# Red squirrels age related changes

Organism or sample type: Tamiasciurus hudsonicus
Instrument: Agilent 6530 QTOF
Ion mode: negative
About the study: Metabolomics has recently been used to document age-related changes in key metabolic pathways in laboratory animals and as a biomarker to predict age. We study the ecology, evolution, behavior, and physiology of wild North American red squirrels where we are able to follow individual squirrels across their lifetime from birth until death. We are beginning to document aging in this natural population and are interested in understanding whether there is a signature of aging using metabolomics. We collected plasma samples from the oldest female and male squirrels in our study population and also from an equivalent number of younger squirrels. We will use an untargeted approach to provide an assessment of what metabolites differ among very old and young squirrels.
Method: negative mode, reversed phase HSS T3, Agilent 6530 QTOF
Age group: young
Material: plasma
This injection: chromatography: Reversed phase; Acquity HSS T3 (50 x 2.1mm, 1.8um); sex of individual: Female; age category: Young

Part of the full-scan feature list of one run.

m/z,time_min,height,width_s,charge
334.949,23.38,8.5e2,3,-
986.521,23.38,1.2e3,11,-
890.558,23.38,1.1e3,6,-
661.440,23.39,1.5e3,18,-
916.552,23.39,1.1e3,9,1
165.895,23.40,1.8e3,11,-
910.537,23.40,1.5e3,5,-
904.565,23.40,1.4e3,11,-
919.537,23.40,1.1e3,6,-
826.539,23.40,1.0e3,7,-
830.547,23.40,1.0e3,8,-
889.580,23.40,9.4e2,12,-
201.890,23.41,1.3e3,6,-
943.501,23.41,9.2e2,5,1
211.918,23.41,8.1e2,7,-
820.568,23.42,2.8e3,8,1
952.521,23.42,1.8e3,8,-
493.362,23.42,1.0e3,40,-
507.369,23.43,3.2e3,3,1
339.327,23.43,8.9e2,9,-
297.279,23.44,3.4e3,3,1
470.230,23.44,2.5e3,3,-
221.903,23.44,1.8e3,32,-
354.914,23.44,8.2e2,12,-
953.537,23.45,2.2e3,69,-
569.338,23.45,8.6e2,6,-
294.182,23.45,8.0e2,18,-
102.934,23.46,2.1e3,5,-
954.554,23.46,1.8e3,4,1
441.259,23.46,1.2e3,6,-
477.305,23.47,3.4e3,14,1
349.953,23.47,8.5e2,4,-
279.232,23.47,8.1e2,10,-
888.578,23.48,2.6e3,18,-
102.946,23.48,1.8e3,9,-
900.542,23.48,1.3e3,3,-
889.595,23.48,1.3e3,3,-
605.378,23.48,1.3e3,3,-
238.932,23.48,1.0e3,10,-
914.564,23.48,1.0e3,8,-
171.945,23.48,1.0e3,4,-
910.545,23.49,2.3e3,9,1
833.541,23.49,1.5e3,9,-
162.839,23.49,1.2e3,11,-
338.906,23.49,1.2e3,17,-
978.525,23.49,9.9e2,10,1
193.943,23.49,9.3e2,11,-
874.571,23.50,9.5e2,9,-
138.894,23.51,2.4e3,21,-
830.562,23.52,1.8e3,10,-
890.595,23.52,9.4e2,7,1
918.534,23.52,9.3e2,8,-
223.899,23.52,8.6e2,7,-
104.953,23.52,8.2e2,7,-
325.309,23.53,9.9e2,5,-
774.531,23.53,1.6e3,5,1
171.948,23.53,1.4e3,34,-
457.230,23.53,1.1e3,18,-
148.929,23.54,1.8e3,14,-
334.945,23.54,9.6e2,11,-
179.055,23.54,8.2e2,12,-
188.947,23.54,8.1e2,7,-
428.188,23.55,2.2e3,31,-
992.535,23.55,1.2e3,6,1
948.529,23.55,1.1e3,6,1
429.190,23.55,1.1e3,16,-
695.514,23.55,8.0e2,7,-
920.543,23.56,3.6e3,6,1
159.978,23.56,1.3e3,31,-
219.954,23.56,1.2e3,38,-
988.525,23.57,2.0e3,6,1
449.313,23.57,1.8e3,19,1
485.281,23.58,8.7e2,10,-
193.941,23.58,7.9e2,5,-
149.917,23.58,8.7e2,10,-
982.555,23.59,1.9e3,5,1
904.544,23.59,1.8e3,3,1
232.929,23.59,1.2e3,19,-
397.333,23.59,1.2e3,5,-
906.559,23.59,8.5e2,5,1
159.946,23.60,1.7e3,39,-
758.534,23.60,1.3e3,5,1
348.944,23.61,3.0e3,25,1
497.339,23.61,1.5e3,5,-
330.888,23.61,1.2e3,38,-
850.556,23.61,1.2e3,8,-
193.943,23.61,1.0e3,4,-
972.531,23.61,9.9e2,7,1
868.576,23.61,8.5e2,4,-
462.368,23.61,8.1e2,4,-
209.921,23.62,1.6e3,36,-
344.095,23.62,8.3e2,4,-
888.590,23.63,2.3e3,4,1
363.946,23.63,1.7e3,25,-
813.662,23.63,1.7e3,4,1
876.555,23.63,1.7e3,4,1
353.917,23.63,8.7e2,32,-
809.531,23.63,8.0e2,8,-
954.551,23.64,2.6e3,8,1
870.585,23.64,2.0e3,21,1
577.416,23.64,1.9e3,4,1
310.927,23.64,8.4e2,5,-
567.386,23.65,3.0e3,4,1
577.412,23.65,1.6e3,4,1
683.465,23.65,1.1e3,5,1
944.542,23.65,9.0e2,4,-
489.215,23.66,1.4e3,29,-
482.333,23.66,1.3e3,20,-
357.302,23.66,9.5e2,2,-
498.230,23.67,2.1e3,3,-
379.280,23.67,2.1e3,3,-
440.221,23.67,1.9e3,3,-
719.533,23.67,1.6e3,4,1
474.221,23.67,1.6e3,4,-
629.241,23.67,1.3e3,3,-
750.544,23.67,1.2e3,3,-
872.587,23.67,9.8e2,7,1
312.173,23.67,9.2e2,18,-
430.193,23.67,8.9e2,4,-
441.240,23.67,8.6e2,4,-
134.888,23.68,2.8e3,4,-
449.199,23.68,2.0e3,4,-
483.329,23.68,1.6e3,29,-
433.234,23.68,1.5e3,35,-
451.193,23.68,1.5e3,4,-
165.894,23.68,1.3e3,8,-
615.232,23.68,9.3e2,4,-
174.869,23.68,8.9e2,36,-
876.590,23.71,1.9e3,7,-
338.907,23.71,1.6e3,10,-
865.596,23.71,1.3e3,6,-
652.452,23.71,1.0e3,3,1
487.300,23.71,9.8e2,7,-
559.366,23.71,8.5e2,3,-
857.521,23.72,2.9e3,67,-
878.576,23.72,8.5e2,8,-
316.928,23.73,1.2e3,6,-
354.914,23.73,1.0e3,7,-
423.227,23.73,2.5e3,36,-
877.592,23.73,1.1e3,4,-
171.138,23.73,8.1e2,20,-
337.311,23.74,2.5e3,3,1
207.837,23.74,1.8e3,26,-
510.265,23.74,1.1e3,6,-
872.596,23.74,9.2e2,9,-
204.973,23.75,7.9e2,21,-
457.227,23.76,8.3e2,9,-
363.948,23.77,1.9e3,11,-
868.573,23.77,1.6e3,6,1
232.925,23.77,1.1e3,21,-
869.575,23.77,1.0e3,5,-
813.539,23.77,9.5e2,4,1
860.557,23.77,8.7e2,6,-
828.563,23.77,8.1e2,8,-
215.956,23.78,1.3e3,19,-
344.093,23.78,1.0e3,10,-
349.946,23.78,8.3e2,11,-
980.545,23.78,2.1e3,10,1
837.546,23.78,1.1e3,9,-
349.952,23.78,8.6e2,8,-
902.533,23.79,2.0e3,4,1
970.519,23.79,1.0e3,11,1
429.183,23.79,8.1e2,8,-
148.932,23.80,1.9e3,7,-
595.289,23.80,1.2e3,27,-
338.907,23.80,1.2e3,11,-
760.547,23.80,8.5e2,5,1
165.897,23.81,1.7e3,2,-
765.573,23.81,1.2e3,4,-
695.512,23.81,8.6e2,4,1
849.599,23.81,8.4e2,7,-
367.358,23.82,1.8e3,7,1
621.437,23.82,1.7e3,3,1
193.942,23.82,1.2e3,15,-
611.409,23.83,1.4e3,4,-
798.555,23.83,8.9e2,5,1
134.864,23.83,2.7e3,4,-
481.331,23.83,2.6e3,36,-
820.565,23.83,1.6e3,5,1
102.948,23.84,2.4e3,14,-
820.572,23.84,2.0e3,6,1
294.182,23.85,2.0e3,31,-
888.576,23.85,1.3e3,8,1
832.569,23.86,9.3e2,6,-
475.279,23.86,8.5e2,4,-
954.547,23.87,1.7e3,14,1
858.528,23.87,1.6e3,14,1
723.522,23.87,1.3e3,4,-
802.555,23.87,8.0e2,6,1
801.541,23.88,1.2e3,5,-
233.027,23.88,7.9e2,31,-
255.233,23.88,2.1e3,39,-
148.933,23.88,2.0e3,7,-
619.289,23.88,1.2e3,16,1
535.396,23.88,8.4e2,4,-
260.915,23.88,8.1e2,13,-
478.311,23.88,8.0e2,23,-
132.939,23.91,1.8e3,22,-
325.306,23.92,9.6e2,4,-
121.905,23.93,1.4e3,70,-
